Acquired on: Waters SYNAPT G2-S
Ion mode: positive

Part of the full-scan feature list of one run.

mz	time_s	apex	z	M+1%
215.090	185	7.0e2	-	-
157.973	185	5.3e2	-	-
543.562	185	5.3e2	-	-
705.518	186	4.6e2	-	-
670.550	186	6.4e2	-	-
180.102	186	5.5e2	-	-
908.245	190	9.8e3	-	-
985.248	190	8.0e2	-	-
370.176	190	6.4e2	-	-
196.076	190	5.1e2	-	-
392.241	192	2.8e3	1	22
506.271	192	2.0e3	1	38
336.215	192	1.1e3	-	-
202.177	192	1.1e3	-	-
350.194	192	1.0e3	-	-
370.199	192	9.7e2	-	-
387.121	192	8.9e2	-	-
400.210	192	7.3e2	-	-
242.117	192	5.2e2	-	-
458.214	192	4.9e2	-	-
376.209	192	4.8e2	-	-
192.074	192	4.8e2	-	-
147.009	194	3.0e3	-	-
102.090	194	2.3e3	-	-
465.220	194	1.4e3	-	-
415.147	194	1.1e3	-	-
477.293	194	1.0e3	-	-
164.042	194	7.9e2	-	-
275.244	194	6.5e2	-	-
399.243	194	5.2e2	-	-
362.194	194	5.2e2	-	-
492.218	194	4.5e2	-	-
907.246	195	1.1e4	-	-
910.243	195	3.1e3	-	-
835.227	195	2.6e3	-	-
1130.299	195	1.2e3	-	-
184.893	195	9.3e2	-	-
151.022	195	8.6e2	-	-
366.151	195	6.0e2	-	-
307.258	195	4.8e2	-	-
300.122	195	4.8e2	-	-
281.047	196	1.2e3	-	-
625.354	196	8.9e2	-	-
986.260	196	7.0e2	-	-
334.164	196	6.0e2	-	-
556.433	196	5.4e2	-	-
181.083	196	5.4e2	-	-
796.694	196	4.8e2	-	-
128.956	196	4.7e2	-	-
98.960	198	2.8e3	-	-
126.959	198	2.6e3	-	-
275.092	198	1.6e3	-	-
141.982	198	9.6e2	-	-
115.963	198	9.5e2	-	-
398.231	198	8.6e2	-	-
151.974	198	7.5e2	-	-
712.595	198	7.3e2	-	-
340.154	198	6.2e2	-	-
1059.266	198	5.7e2	-	-
304.116	198	5.6e2	-	-
656.535	198	4.8e2	-	-
348.179	198	4.8e2	-	-
182.188	200	2.2e4	1	13
124.963	200	5.9e3	-	-
167.984	200	2.0e3	-	-
1020.354	200	1.7e3	1	45
182.898	200	9.2e2	-	-
417.162	200	6.9e2	-	-
467.366	200	6.6e2	-	-
117.958	200	6.3e2	-	-
517.687	200	6.2e2	-	-
1007.338	200	4.9e2	-	-
762.196	200	4.5e2	-	-
1034.367	200	2.4e3	1	52
139.986	200	2.1e3	-	-
1035.370	200	1.2e3	1	40
571.592	200	8.8e2	-	-
527.379	200	7.7e2	-	-
385.217	200	6.3e2	-	-
175.040	200	5.7e2	-	-
319.127	200	5.5e2	-	-
83.085	200	5.0e2	-	-
165.989	204	4.2e3	-	-
366.155	204	1.1e3	-	-
414.163	204	8.1e2	-	-
740.625	204	7.0e2	-	-
328.153	204	7.0e2	-	-
892.533	204	5.1e2	-	-
1004.321	204	4.9e2	-	-
184.094	204	4.5e2	-	-
161.024	208	1.5e3	-	-
1059.276	208	1.2e3	-	-
339.160	208	8.7e2	-	-
359.115	208	8.0e2	-	-
510.427	208	7.7e2	-	-
1006.330	208	6.9e2	-	-
373.135	208	5.9e2	-	-
315.250	208	5.3e2	-	-
713.599	208	4.9e2	-	-
526.423	208	4.9e2	-	-
